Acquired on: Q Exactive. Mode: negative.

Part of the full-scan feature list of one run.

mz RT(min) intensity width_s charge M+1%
334.084 3.26 2.7e5 5 - -
88.988 3.26 1.0e5 39 - -
434.063 3.26 8.8e4 25 - -
203.037 3.26 8.7e4 37 - -
182.046 3.26 7.4e4 19 - -
153.067 3.26 6.7e4 49 - -
145.060 3.26 5.4e4 7 - -
422.085 3.26 4.7e4 15 - -
126.020 3.26 4.3e4 55 - -
127.004 3.29 5.1e5 36 - -
166.055 3.29 4.8e5 199 - -
188.021 3.29 2.3e5 24 - -
269.031 3.29 1.5e5 22 1 13
145.020 3.29 8.0e4 7 - -
135.057 3.29 6.0e4 37 - -
169.015 3.29 5.2e4 42 - -
209.062 3.29 4.5e4 18 - -
72.017 3.29 4.1e4 9 - -
405.086 3.31 1.9e5 24 - -
189.005 3.31 2.4e5 25 - -
123.057 3.31 1.2e5 49 - -
121.041 3.31 7.1e4 33 - -
443.069 3.31 6.5e4 18 - -
113.025 3.31 6.3e4 104 - -
202.036 3.31 5.5e4 24 - -
122.025 3.31 5.0e4 21 - -
87.009 3.34 3.6e5 72 - -
87.045 3.34 1.8e5 30 - -
425.058 3.36 4.5e5 18 1 16
450.059 3.36 4.7e4 19 - -
202.012 3.36 3.5e5 24 - -
168.067 3.36 1.2e5 19 - -
145.021 3.36 7.4e4 13 - -
266.523 3.36 4.6e4 16 - -
258.062 3.39 9.6e4 22 - -
229.036 3.39 6.3e4 21 - -
869.581 3.39 4.6e4 36 - -
111.056 3.41 6.2e4 25 - -
145.051 3.41 6.0e4 28 - -
764.529 3.44 5.5e4 13 1 47
716.528 3.44 5.2e4 21 - -
743.546 3.44 4.1e4 10 - -
266.999 3.46 4.7e4 34 - -
228.052 3.46 2.6e5 25 1 15
212.057 3.46 1.5e5 27 - -
359.044 3.46 7.1e4 12 - -
129.015 3.46 6.3e4 10 - -
152.036 3.46 6.2e4 73 - -
103.999 3.46 5.6e4 38 - -
225.796 3.49 1.6e5 6 - -
132.868 3.49 1.5e5 9 - -
134.865 3.49 9.9e4 9 - -
375.039 3.49 8.5e4 12 - -
203.003 3.49 8.1e4 21 - -
131.024 3.49 7.7e4 67 - -
293.069 3.49 5.8e4 28 - -
406.081 3.49 4.6e4 27 - -
413.058 3.49 4.3e4 13 - -
227.794 3.49 4.3e4 4 - -
210.983 3.49 4.2e4 9 - -
349.059 3.51 3.5e5 12 - -
385.064 3.51 2.4e5 21 - -
268.047 3.51 2.0e5 34 1 15
321.064 3.51 1.8e5 30 1 12
451.056 3.51 1.6e5 20 - -
392.053 3.51 1.3e5 16 - -
348.063 3.51 1.1e5 7 - -
436.092 3.51 7.8e4 33 - -
320.068 3.51 4.3e4 33 - -
133.014 3.51 4.1e5 61 - -
275.041 3.51 1.2e5 45 - -
145.021 3.51 6.6e4 7 - -
316.068 3.51 5.3e4 24 - -
137.036 3.51 4.6e4 13 - -
317.053 3.51 4.5e4 9 - -
809.164 3.51 4.4e4 18 - -
365.054 3.51 4.3e4 15 - -
860.616 3.51 4.1e4 10 - -
267.029 3.56 4.8e5 48 2 30
185.010 3.56 7.4e4 24 - -
146.025 3.56 4.2e4 24 - -
122.025 3.56 4.1e4 18 - -
507.118 3.58 6.2e4 38 - -
220.047 3.59 1.1e5 30 - -
129.015 3.66 6.3e4 25 - -
199.025 3.66 5.3e4 28 - -
155.072 3.66 4.9e4 27 - -
223.035 3.66 4.4e4 28 - -
335.080 3.69 4.1e5 3 - -
289.102 3.69 6.3e4 31 - -
350.063 3.69 5.9e4 3 - -
112.004 3.69 4.1e4 7 - -
192.067 3.71 6.5e4 19 - -
268.026 3.71 5.0e4 21 - -
162.041 3.71 4.2e4 15 - -
198.955 3.71 4.1e4 37 - -
351.058 3.76 8.2e4 34 - -
459.057 3.76 1.2e5 27 - -
129.024 3.76 5.4e4 16 - -
169.015 3.76 4.1e4 9 - -
259.533 3.79 4.4e5 31 2 18
962.204 3.79 1.0e5 39 - -
129.015 3.79 5.8e4 25 - -
942.193 3.79 5.6e4 33 - -
164.029 3.79 4.8e4 40 - -
491.084 3.81 7.8e4 24 1 17
193.024 3.81 4.6e4 13 - -
337.042 3.84 6.0e4 24 - -
347.027 3.86 5.2e5 46 1 13
208.986 3.86 2.1e5 36 - -
245.031 3.86 2.0e5 27 - -
236.005 3.86 1.9e5 19 - -
115.040 3.86 1.3e5 61 - -
573.077 3.86 1.2e5 25 - -
125.900 3.86 9.1e4 13 - -
210.983 3.86 7.0e4 18 - -
266.067 3.86 6.7e4 55 - -
103.999 3.86 6.1e4 31 - -
868.191 3.86 5.3e4 15 - -
272.042 3.86 5.2e4 27 - -
127.898 3.86 4.8e4 9 - -
838.166 3.86 4.4e4 18 - -
520.073 3.86 4.2e4 18 - -
351.075 3.88 4.1e4 13 - -
155.083 3.89 1.1e5 22 - -
163.015 3.89 7.5e4 19 - -
871.146 3.89 5.8e4 15 - -
112.041 3.89 4.4e4 90 - -
870.191 3.89 4.2e4 9 - -
855.173 3.91 4.9e5 28 - -
961.201 3.91 2.8e5 34 - -
960.204 3.91 1.4e5 30 - -
519.069 3.91 1.3e5 24 - -
837.163 3.91 1.2e5 31 - -
997.271 3.91 8.2e4 25 - -
977.173 3.91 5.7e4 28 - -
261.062 3.91 5.6e4 25 - -
747.148 3.91 5.2e4 16 - -
190.055 3.91 4.7e4 9 - -
406.054 3.91 4.6e4 34 - -
303.498 3.91 4.4e4 9 - -
103.000 3.91 4.3e4 7 - -
86.033 3.91 4.1e4 33 - -
260.028 3.93 1.2e5 21 - -
195.042 3.94 7.7e4 21 - -
224.044 3.94 5.8e4 5 - -
168.031 3.94 4.3e4 25 - -
467.121 3.96 2.3e5 57 - -
857.177 3.96 6.3e4 16 - -
915.191 3.96 5.4e4 21 - -
225.052 3.96 4.8e4 16 - -
363.051 3.96 4.7e4 39 - -
191.017 3.96 4.7e4 9 - -
103.007 3.96 4.7e4 6 - -
307.049 3.96 4.6e4 18 - -
963.203 3.96 4.1e4 16 - -
748.148 3.99 3.9e5 18 - -
854.176 3.99 2.3e5 30 - -
453.095 3.99 1.7e5 43 - -
141.067 3.99 1.4e5 27 - -
134.048 3.99 8.0e4 22 - -
891.243 3.99 7.9e4 25 1 43
334.047 3.99 6.9e4 13 - -
809.165 3.99 6.7e4 9 - -
836.165 3.99 5.6e4 22 - -
842.563 3.99 5.2e4 13 - -
160.025 3.99 5.2e4 51 - -
764.570 3.99 5.2e4 10 - -
768.559 3.99 5.0e4 9 - -
890.246 3.99 4.6e4 6 - -
309.047 3.99 4.6e4 18 - -
955.246 3.99 4.2e4 12 - -
128.981 3.99 4.1e4 13 - -
219.015 4.01 2.6e5 30 - -
77.013 4.01 1.6e5 30 - -
856.176 4.01 1.4e5 30 - -
134.061 4.01 1.0e5 37 - -
504.105 4.01 5.9e4 36 - -
102.976 4.01 5.6e4 16 - -
269.026 4.01 5.3e4 18 2 53
126.020 4.01 4.8e4 12 - -
146.926 4.01 4.7e4 9 - -
606.099 4.01 4.6e4 7 - -
268.027 4.01 4.3e4 9 - -
422.100 4.03 2.4e5 28 - -
405.049 4.03 2.3e5 46 - -
335.043 4.03 2.3e5 16 - -
373.023 4.03 2.0e5 13 1 14
495.097 4.03 5.4e4 35 - -
572.080 4.03 5.3e4 24 - -
177.041 4.04 2.8e5 47 - -
142.999 4.04 2.7e5 15 - -
505.101 4.04 2.2e5 34 1 23
943.190 4.04 1.2e5 31 1 37
294.994 4.04 1.1e5 45 - -
125.900 4.04 9.4e4 25 - -
956.246 4.04 7.9e4 31 - -
393.085 4.04 6.7e4 56 - -
214.833 4.04 6.5e4 22 - -
212.835 4.04 6.4e4 10 - -
